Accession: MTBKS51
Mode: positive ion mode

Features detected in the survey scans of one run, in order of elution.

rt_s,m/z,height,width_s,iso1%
862,479.429,4.1e1,3,-
862,566.547,3.4e1,6,-
862,443.320,4.2e1,4,-
863,454.432,4.5e1,4,45
863,506.455,3.6e1,5,-
863,445.309,3.4e1,6,-
863,426.399,4.7e1,7,-
863,421.339,4.2e1,17,-
864,512.399,4.7e1,4,-
864,410.348,7.2e1,9,-
865,396.324,5.0e1,4,-
865,526.420,1.3e2,5,-
865,436.376,4.7e1,4,-
865,534.477,3.8e1,3,-
866,452.399,1.2e2,20,41
866,484.376,7.3e1,7,-
866,571.441,4.6e1,12,-
866,584.462,4.4e1,8,-
866,520.469,3.6e1,13,-
866,465.401,4.9e1,2,-
866,426.403,4.7e1,4,-
866,532.471,3.8e1,4,-
866,520.465,3.7e1,4,-
866,460.385,3.5e1,5,-
866,502.418,3.3e1,2,-
867,438.383,1.0e2,8,-
867,672.498,4.4e1,13,-
867,508.467,4.3e1,8,-
867,443.328,3.7e1,3,-
867,548.511,3.5e1,4,-
867,424.365,6.3e1,8,-
867,506.449,3.6e1,4,-
867,485.376,3.4e1,12,-
868,448.385,3.5e1,4,-
868,448.372,4.8e1,4,-
868,467.430,4.2e1,7,-
868,790.562,3.8e1,7,55
869,661.208,3.4e1,6,-
869,528.407,8.7e1,5,-
869,408.358,6.5e1,18,-
869,527.417,4.3e1,11,-
869,518.447,3.9e1,7,-
869,564.524,3.7e1,13,-
869,562.509,3.6e1,5,-
870,144.981,3.3e1,12,-
870,143.961,9.1e1,47,-
870,450.396,6.6e1,21,-
870,443.331,4.9e1,15,-
870,335.275,4.7e1,8,-
870,615.465,4.3e1,4,-
870,550.509,4.3e1,7,-
870,485.369,3.5e1,7,-
870,481.438,3.3e1,3,-
871,141.984,7.2e1,49,-
871,490.426,6.0e1,12,-
871,467.417,4.6e1,4,-
871,422.359,4.4e1,9,-
871,442.428,4.2e1,12,-
871,703.520,3.4e1,10,-
871,438.377,9.4e1,4,-
871,482.394,8.2e1,4,-
871,504.440,5.4e1,13,-
871,628.483,5.0e1,14,-
871,556.432,4.9e1,8,-
871,520.474,4.6e1,4,-
871,394.345,4.0e1,7,-
872,451.390,3.6e1,8,-
872,445.304,3.4e1,6,-
873,284.906,5.8e1,12,-
873,527.420,5.0e1,11,-
873,502.417,4.6e1,7,-
873,436.371,4.6e1,4,-
873,439.393,4.1e1,5,-
873,479.425,3.9e1,3,-
873,528.400,8.1e1,5,-
873,560.493,3.6e1,14,-
873,448.377,3.4e1,8,-
874,453.409,5.1e1,8,-
874,574.515,3.6e1,8,-
874,658.485,8.5e1,15,-
874,550.527,4.4e1,3,-
874,510.476,4.1e1,7,-
875,438.382,1.1e2,30,-
875,542.423,5.7e1,5,-
875,538.519,4.3e1,4,-
875,492.440,8.8e1,17,-
875,141.982,8.0e1,9,-
875,571.453,5.7e1,5,-
876,512.399,5.7e1,11,-
876,474.391,3.4e1,7,-
876,498.390,6.6e1,5,-
876,672.512,3.5e1,4,-
877,490.428,7.3e1,6,-
877,440.413,6.8e1,6,-
877,584.467,5.3e1,3,-
877,562.517,3.9e1,17,-
877,518.455,6.8e1,8,-
877,465.403,5.6e1,3,-
877,469.429,5.5e1,7,-
877,479.432,4.9e1,4,-
877,436.377,3.9e1,7,-
877,790.559,3.5e1,4,-
877,594.563,3.4e1,4,-
878,466.422,1.1e2,16,-
878,426.398,4.4e1,15,-
878,560.487,3.9e1,3,-
878,439.388,3.7e1,6,-
878,522.483,6.0e1,14,-
878,380.323,4.7e1,13,-
878,529.410,4.3e1,5,-
878,379.297,3.5e1,7,-
879,143.959,8.8e1,4,-
879,518.448,6.8e1,4,-
879,540.534,3.6e1,5,-
879,256.262,6.7e1,16,-
880,637.285,5.4e1,11,-
880,590.542,4.5e1,7,-
880,571.447,4.3e1,7,-
880,448.372,3.8e1,5,-
880,468.357,4.9e1,5,-
880,574.505,4.3e1,6,-
880,485.377,4.2e1,12,-
880,512.503,3.6e1,4,-
881,488.403,5.9e1,17,-
881,477.405,3.8e1,7,-
881,436.384,3.6e1,5,-
881,618.580,3.6e1,8,-
882,140.997,7.7e1,16,-
882,512.405,6.5e1,10,-
882,562.508,5.3e1,5,-
882,481.443,4.9e1,12,-
882,485.366,3.7e1,4,-
882,509.474,3.4e1,3,-
882,464.411,1.0e2,32,-
882,494.452,1.0e2,8,-
882,502.422,5.6e1,6,-
882,144.982,4.5e1,15,-
882,443.326,4.0e1,12,-
882,588.514,3.8e1,5,-
882,142.990,3.6e1,9,-
883,540.433,6.2e1,6,-
883,507.462,4.7e1,3,-
883,527.413,4.2e1,5,-
883,428.413,4.2e1,18,-
883,401.281,3.4e1,7,-
883,441.415,3.4e1,7,-
883,584.463,6.5e1,8,-
883,600.453,4.2e1,6,-
884,478.425,1.1e2,26,-
884,504.437,9.5e1,9,-
884,450.396,6.0e1,11,-
884,594.575,4.6e1,4,-
884,483.458,3.7e1,4,-
884,182.962,1.1e2,25,-
884,456.438,6.1e1,11,-
884,524.501,5.6e1,9,-
884,592.559,5.4e1,13,-
884,469.443,5.1e1,7,-
884,477.413,4.1e1,17,-
885,614.464,8.0e1,4,50
885,566.541,6.3e1,5,-
885,602.536,4.9e1,5,-
885,574.498,4.8e1,4,-
885,165.987,3.5e1,21,-
885,482.452,9.7e1,5,-
885,614.471,9.6e1,10,-
885,141.985,7.4e1,9,-
885,440.411,7.3e1,7,-
885,536.499,6.4e1,9,-
885,540.532,3.8e1,4,-
885,535.480,3.6e1,7,-
885,585.472,3.5e1,3,-
886,142.993,3.5e1,3,-
886,522.483,6.1e1,6,-
886,529.411,5.2e1,4,-
886,470.456,5.1e1,18,-
886,484.469,4.7e1,6,-
886,541.424,4.2e1,12,-
887,546.485,4.9e1,15,-
887,421.340,4.2e1,14,-
887,568.550,3.9e1,6,-
887,790.559,3.7e1,10,68
887,630.580,3.5e1,4,-
887,440.342,7.7e1,7,-
887,563.514,3.5e1,8,-
888,538.515,6.7e1,9,-
888,491.428,4.6e1,3,-
888,423.342,4.5e1,8,-
888,565.536,4.4e1,8,-
888,474.396,3.8e1,7,-
888,504.444,8.8e1,4,-
888,479.425,6.1e1,13,-
888,596.588,3.4e1,6,-
889,508.467,9.9e1,13,-
889,566.533,6.3e1,6,-
889,552.534,6.2e1,7,-
889,453.409,6.0e1,10,-
889,510.487,5.7e1,5,-
889,634.591,3.8e1,12,-
889,543.438,3.9e1,4,-
890,438.387,9.0e1,7,-
890,564.525,6.2e1,15,-
890,505.440,5.9e1,12,-
890,746.544,4.6e1,4,-
890,588.529,3.7e1,3,-
890,540.521,4.8e1,6,-
890,549.497,3.8e1,7,-
891,702.519,6.3e1,6,-
891,535.476,3.7e1,2,-
891,648.623,3.6e1,6,-
891,512.401,6.3e1,4,-
891,521.470,6.3e1,4,-
891,702.505,6.0e1,9,-
891,465.407,5.8e1,6,-
891,477.403,4.6e1,7,-
892,440.416,6.8e1,5,-
892,483.454,5.8e1,6,-
892,426.397,4.5e1,5,-
892,379.299,4.3e1,8,-
892,547.482,3.4e1,7,-
892,286.903,3.3e1,3,-
892,570.451,1.1e2,4,-
892,424.362,7.6e1,23,-
892,538.517,7.2e1,4,-
892,462.394,5.2e1,15,-
892,630.576,4.9e1,4,-
892,499.387,4.7e1,6,-
892,540.541,4.2e1,7,-
892,662.629,4.1e1,13,-
892,149.024,3.6e1,17,-
892,747.538,3.6e1,12,-
893,492.440,1.4e2,15,-
893,450.394,7.3e1,19,-
893,562.506,7.0e1,5,-
893,527.414,4.5e1,4,-
893,598.492,4.2e1,5,-
893,542.429,7.6e1,16,-
893,546.475,6.5e1,15,-
893,482.378,5.5e1,4,-
893,628.482,4.3e1,4,-
893,593.566,3.8e1,10,-
894,552.523,7.7e1,9,-
894,286.907,3.8e1,4,-
894,468.440,1.4e2,8,-
894,702.510,7.9e1,3,-
894,571.445,5.5e1,7,-
894,632.589,5.4e1,7,-
894,512.501,4.1e1,4,-
894,672.492,3.7e1,5,-
894,646.595,3.4e1,8,-
895,507.458,7.5e1,11,-
895,394.339,4.1e1,7,-
895,585.473,3.8e1,4,-
895,475.392,3.5e1,6,-
895,489.405,3.4e1,16,-
896,484.369,1.1e2,12,-
896,410.342,8.4e1,34,-
896,509.463,6.1e1,9,-
896,533.476,5.2e1,3,-
896,634.599,4.5e1,7,-
896,428.412,4.0e1,10,-
896,579.535,3.7e1,4,-
896,529.405,5.4e1,3,-
896,453.400,5.3e1,7,-
896,547.484,5.1e1,10,-
896,514.416,4.4e1,7,-
896,537.490,4.2e1,7,-
896,656.574,3.4e1,7,-
897,478.425,1.3e2,5,-
897,608.586,5.8e1,15,-
897,535.480,4.8e1,6,-
897,411.340,3.8e1,5,-
897,437.360,3.8e1,6,-
897,663.448,3.5e1,5,-
897,424.364,7.5e1,7,-
897,512.408,7.0e1,5,-
897,606.571,6.3e1,20,-
897,144.984,5.0e1,10,-
897,422.355,4.7e1,9,-
897,141.957,4.3e1,6,-
897,636.613,3.9e1,9,-
897,158.962,3.5e1,23,-
898,614.468,9.8e1,7,-
898,470.452,8.1e1,7,-
898,469.447,6.2e1,8,-
898,436.370,5.4e1,4,-
898,618.573,5.1e1,11,-
898,553.537,3.9e1,5,-
898,503.423,3.4e1,4,-
898,554.533,6.3e1,11,-
898,565.526,4.2e1,7,-
898,790.544,3.7e1,4,-
899,508.469,1.3e2,10,-
899,141.981,9.8e1,6,-
899,530.451,8.5e1,21,-
899,465.398,5.5e1,3,-
899,245.880,4.5e1,3,-
899,443.320,4.0e1,7,-
899,284.906,8.2e1,20,-
899,410.338,8.1e1,5,-
899,529.418,6.3e1,9,-
899,442.426,6.2e1,42,-
899,636.605,6.0e1,4,-
899,572.422,5.8e1,4,-
899,379.293,4.1e1,5,-
900,560.496,7.5e1,11,-
900,620.580,6.6e1,7,52
900,537.499,6.1e1,7,-
900,604.564,6.0e1,5,-
900,648.609,5.4e1,7,-
900,582.577,5.1e1,6,-
900,499.388,3.7e1,7,-
900,440.371,1.4e2,5,-
900,589.532,4.4e1,7,-
900,486.384,3.9e1,5,-
900,559.477,3.5e1,6,-
901,454.425,1.2e2,6,-
901,223.986,1.1e2,46,-
901,550.509,9.5e1,4,-
901,658.483,8.1e1,9,-
901,440.412,7.4e1,5,-
901,467.427,7.0e1,12,-
901,594.569,7.0e1,3,-
901,439.386,5.2e1,16,-
901,477.408,4.7e1,6,-
901,451.386,4.4e1,11,-
901,452.402,1.3e2,5,-
901,498.386,7.7e1,25,-
901,606.562,6.5e1,4,-
901,622.606,5.5e1,5,-
901,575.514,4.9e1,8,-
901,256.912,4.3e1,13,-
901,628.565,4.0e1,4,-
902,542.426,1.1e2,14,-
902,566.542,8.5e1,14,-
902,488.408,6.9e1,14,-
902,608.593,6.5e1,6,-
902,469.437,5.9e1,9,-
902,408.359,5.8e1,6,-
902,426.394,5.6e1,5,-
902,662.641,3.7e1,5,-
902,186.977,1.0e2,5,-
902,590.547,7.6e1,14,-
902,533.466,6.8e1,9,-
902,454.356,6.7e1,4,-
902,491.421,5.8e1,10,-
902,531.454,5.1e1,9,-
902,623.616,3.6e1,8,-
902,674.609,3.6e1,5,-
902,241.886,3.4e1,5,-
903,504.437,1.2e2,18,-
903,562.511,1.1e2,12,-
903,507.457,9.2e1,12,-
903,552.521,8.8e1,5,52
903,476.410,8.4e1,15,-
903,521.473,8.3e1,11,-
903,588.527,6.9e1,9,-
903,554.537,6.5e1,5,-
903,596.575,6.2e1,5,-
903,557.446,5.4e1,7,-
903,485.372,5.1e1,9,-
903,459.332,3.8e1,6,-
903,644.589,3.8e1,4,-
903,650.638,3.5e1,6,-
903,409.348,3.4e1,19,-
903,702.514,6.8e1,5,-
903,746.537,6.8e1,7,-
903,551.511,6.5e1,3,-
903,624.604,4.2e1,5,-
904,436.376,5.6e1,8,-
904,577.531,5.1e1,11,-
904,660.625,4.6e1,4,-
904,313.900,4.2e1,8,-
904,637.619,4.1e1,2,-
904,412.371,3.4e1,5,-
904,470.451,9.1e1,3,-
904,580.557,8.1e1,25,-
904,543.432,4.5e1,7,-
905,396.323,8.0e1,5,-
905,511.494,6.1e1,6,-
905,616.453,4.7e1,4,-
905,463.396,4.3e1,3,-
905,473.352,3.6e1,5,-
905,558.485,8.1e1,12,-
905,512.498,8.1e1,6,-
905,145.956,7.1e1,20,-
905,598.470,6.6e1,4,-
905,366.314,6.0e1,13,-
905,485.475,3.7e1,4,-
905,676.631,3.4e1,6,-
906,282.273,1.0e2,15,-
906,516.438,8.2e1,30,-
906,594.575,8.0e1,8,-
906,443.324,5.0e1,5,-
906,554.422,4.3e1,9,-
906,174.959,4.3e1,6,-
906,302.894,4.1e1,9,-
906,651.618,3.7e1,6,-
906,658.500,9.6e1,5,-
906,535.485,7.8e1,4,-
